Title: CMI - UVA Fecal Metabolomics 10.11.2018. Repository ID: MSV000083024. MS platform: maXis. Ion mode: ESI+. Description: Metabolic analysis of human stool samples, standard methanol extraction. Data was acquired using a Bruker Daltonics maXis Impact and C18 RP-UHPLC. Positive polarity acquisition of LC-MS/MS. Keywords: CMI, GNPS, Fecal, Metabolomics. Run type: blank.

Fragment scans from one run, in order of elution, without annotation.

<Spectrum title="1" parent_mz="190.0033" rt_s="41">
<MZ>84.959 88.952 100.968 100.991 102.968 115.919 120.074 120.968 125.982 129.002 130.968 136.953 141.929 142.996 143.981 144.959 146.938 146.962 162.967 179.048 179.979 181.037</MZ>
<i>100 10 15 8 6 8 10 10 10 9 14 5 12 7 9 16 13 8 12 16 9 14</i>
</Spectrum>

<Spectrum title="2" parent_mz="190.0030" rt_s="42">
<MZ>84.959 88.952 97.967 100.932 114.068 125.981 129.977 131.925 135.072 136.951 144.000 144.955 148.947 164.985 165.064</MZ>
<i>100 7 6 9 7 11 8 5 9 8 8 8 5 16 8</i>
</Spectrum>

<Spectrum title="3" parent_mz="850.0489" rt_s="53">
<MZ>170.993 193.938 223.931 225.945 226.913 228.907 232.925 246.920 317.942 320.961 388.993 460.988 583.945 583.975 585.438 608.676 655.973 675.980 762.899 807.995 809.001 850.042</MZ>
<i>6 5 5 7 5 5 12 9 6 6 9 10 5 7 5 6 7 19 5 100 27 11</i>
</Spectrum>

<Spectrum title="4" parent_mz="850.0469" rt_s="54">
<MZ>129.946 133.979 143.985 149.954 156.984 167.940 225.930 230.921 292.931 299.924 313.312 320.924 333.964 456.268 515.313 542.967 558.700 643.044 652.401 675.991 808.005 808.997</MZ>
<i>14 8 8 8 8 8 8 8 10 10 14 8 10 11 8 10 9 8 10 16 100 18</i>
</Spectrum>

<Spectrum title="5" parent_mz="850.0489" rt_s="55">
<MZ>80.947 179.006 198.977 216.951 233.948 237.951 280.809 300.969 304.918 309.314 431.956 482.910 503.899 543.969 563.971 655.977 675.990 754.726 762.642 807.997 809.014 850.047</MZ>
<i>11 5 6 6 5 6 6 5 6 5 7 6 5 11 5 5 5 5 5 100 15 21</i>
</Spectrum>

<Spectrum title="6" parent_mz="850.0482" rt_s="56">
<MZ>92.032 111.976 132.984 149.948 175.988 228.908 245.942 256.964 288.013 317.945 482.769 563.958 564.943 570.860 627.353 641.333 655.977 675.989 807.852 808.004 808.990 850.054</MZ>
<i>8 8 6 7 7 17 14 6 8 6 6 11 6 7 10 8 9 20 6 100 7 7</i>
</Spectrum>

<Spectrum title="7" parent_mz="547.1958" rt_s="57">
<MZ>131.000 233.080 275.937 337.105 338.106 340.113 412.127 425.421 431.487 437.035</MZ>
<i>5 13 5 100 22 5 5 4 5 6</i>
</Spectrum>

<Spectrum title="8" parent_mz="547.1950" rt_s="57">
<MZ>146.974 177.045 187.003 215.959 233.081 261.120 285.070 299.926 326.009 337.108 338.115 339.113 345.954 349.223 384.446 399.444 437.024 466.013 515.493</MZ>
<i>6 4 5 8 22 7 6 4 4 100 12 9 8 4 6 6 7 6 5</i>
</Spectrum>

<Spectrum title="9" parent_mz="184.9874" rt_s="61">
<MZ>75.010 84.959 93.074 102.971 114.957 117.983 123.116 125.989 128.022 130.950 132.976 135.049 136.045 145.928 146.977 159.000 159.973 161.007 167.107 169.080 170.123 181.946</MZ>
<i>9 100 10 10 20 8 7 17 7 8 7 10 7 8 7 7 11 8 11 8 8 7</i>
</Spectrum>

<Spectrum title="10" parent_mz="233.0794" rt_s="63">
<MZ>84.959 95.082 97.968 102.971 125.986 132.958 143.038 149.015 157.986 162.009 162.948 162.968 164.971 170.997 180.016 181.038 190.962 205.015 208.981 213.924 223.019 233.081</MZ>
<i>37 6 7 6 33 6 7 6 6 12 6 15 13 6 6 6 16 6 18 6 6 100</i>
</Spectrum>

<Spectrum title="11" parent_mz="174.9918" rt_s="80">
<MZ>78.998 84.960 88.957 93.045 94.072 100.989 109.031 122.012 128.106 128.987 131.008 131.035 133.926 135.946 137.015 146.998 149.057 156.052 159.104 163.034 165.007</MZ>
<i>11 100 10 8 17 9 14 14 13 23 15 20 4 10 8 25 14 18 14 8 29</i>
</Spectrum>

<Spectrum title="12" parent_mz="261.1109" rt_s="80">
<MZ>105.032 117.933 127.010 134.929 137.012 148.995 149.092 154.959 160.991 162.979 164.989 178.994 183.174 184.888 193.005 207.141 209.154 214.981 216.117 248.970 261.113</MZ>
<i>15 6 13 9 13 16 10 12 16 7 13 12 9 12 9 10 12 9 11 10 100</i>
</Spectrum>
